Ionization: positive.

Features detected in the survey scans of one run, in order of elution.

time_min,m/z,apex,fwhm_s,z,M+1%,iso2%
4.30,530.049,1.1e1,4,-,-,-
4.32,577.159,2.9e1,3,-,-,-
4.32,102.020,1.0e1,6,-,-,-
4.33,593.164,1.8e1,5,-,-,-
4.34,482.227,1.8e1,3,-,-,-
4.34,130.009,1.2e1,5,-,-,-
4.35,182.989,1.0e1,6,-,-,-
4.36,114.969,1.2e1,5,-,-,-
4.36,112.956,9.4e0,6,-,-,-
4.37,186.958,2.7e1,6,-,-,-
4.37,742.205,1.5e1,3,-,-,-
4.37,111.983,1.3e1,9,-,-,-
4.37,154.995,1.1e1,7,-,-,-
4.38,664.078,2.9e1,5,-,-,-
4.38,518.228,1.3e1,3,-,-,-
4.39,197.085,3.4e1,3,-,-,-
4.39,593.153,1.8e1,6,-,-,-
4.41,141.965,2.6e1,4,-,-,-
4.41,1304.255,2.4e1,3,-,-,-
4.42,840.129,2.9e1,4,-,-,-
4.42,801.181,2.5e1,5,-,-,-
4.42,421.066,1.8e1,4,-,-,-
4.42,657.172,1.8e1,3,-,-,-
4.42,559.059,1.8e1,5,-,-,-
4.42,1573.429,1.7e1,3,-,-,-
4.42,651.618,1.7e1,3,-,-,-
4.43,647.160,5.0e1,4,-,-,-
4.43,629.495,1.6e1,3,-,-,-
4.44,177.056,1.5e1,5,-,-,-
4.45,143.963,1.1e1,4,-,-,-
4.46,804.102,1.1e1,2,-,-,-
4.46,579.177,3.7e1,7,-,-,-
4.46,235.191,1.2e1,4,-,-,-
4.48,737.415,2.2e1,4,-,-,-
4.48,102.014,1.1e1,6,-,-,-
4.49,186.964,2.9e1,5,-,-,-
4.49,115.965,1.5e1,3,-,-,-
4.51,771.221,4.1e1,2,-,-,-
4.51,611.168,3.1e1,4,-,-,-
4.51,737.075,2.5e1,4,-,-,-
4.52,159.970,9.1e0,5,-,-,-
4.52,111.020,3.8e1,18,-,-,-
4.53,626.189,4.8e1,3,-,-,-
4.53,102.019,1.2e1,5,-,-,-
4.54,332.221,2.8e1,2,-,-,-
4.54,593.157,2.8e1,5,-,-,-
4.54,112.021,1.1e1,6,-,-,-
4.56,145.933,1.6e1,8,-,-,-
4.56,111.985,1.5e1,10,-,-,-
4.56,115.966,1.1e1,3,-,-,-
4.56,612.164,1.0e1,5,-,-,-
4.56,156.971,9.1e0,6,-,-,-
4.57,597.176,1.8e1,4,-,-,-
4.57,158.009,2.7e1,4,-,-,-
4.58,158.004,2.3e1,8,-,-,-
4.59,186.963,3.2e1,5,-,-,-
4.59,114.971,1.4e1,18,-,-,-
4.60,110.018,1.6e1,3,-,-,-
4.61,145.938,1.4e1,5,-,-,-
4.62,756.328,1.7e1,3,-,-,-
4.63,141.964,4.2e1,11,-,-,-
4.63,163.135,3.0e1,4,-,-,-
4.63,356.232,2.6e1,3,-,-,-
4.64,539.243,2.0e1,3,-,-,-
4.64,110.021,1.2e1,9,-,-,-
4.65,358.142,4.8e1,2,-,-,-
4.66,111.982,1.2e1,4,-,-,-
4.67,137.064,1.9e1,3,-,-,-
4.68,165.059,4.3e1,3,-,-,-
4.68,596.164,2.9e1,2,-,-,-
4.68,375.001,1.8e1,4,-,-,-
4.68,130.009,1.1e1,3,-,-,-
4.68,468.245,1.0e1,4,-,-,-
4.69,625.191,2.5e1,6,-,-,-
4.69,148.055,1.8e1,4,-,-,-
4.69,578.164,1.5e1,7,-,-,-
4.70,128.955,4.7e1,11,-,-,-
4.70,169.978,1.7e1,8,-,-,-
4.73,287.058,4.2e1,4,-,-,-
4.74,831.235,1.7e1,4,-,-,-
4.74,339.077,4.3e1,4,-,-,-
4.74,655.194,3.7e1,4,-,-,-
4.74,656.187,1.6e1,4,-,-,-
4.74,950.113,9.4e0,3,-,-,-
4.75,159.969,9.1e0,6,-,-,-
4.77,186.962,3.8e1,11,-,-,-
4.79,158.007,2.4e1,14,-,-,-
4.79,110.019,1.6e1,9,-,-,-
4.79,102.012,1.2e1,4,-,-,-
4.79,171.998,1.1e1,4,-,-,-
4.81,141.964,3.6e1,10,-,-,-
4.83,595.169,5.2e1,17,1,27,-
4.83,130.969,5.1e1,19,-,-,-
4.83,463.133,1.5e1,4,-,-,-
4.83,159.972,1.1e1,5,-,-,-
4.84,334.993,1.6e1,3,-,-,-
4.84,145.938,1.2e1,4,-,-,-
4.85,165.056,2.8e1,4,-,-,-
4.85,855.138,3.9e1,3,-,-,-
4.85,1624.341,2.0e1,3,-,-,-
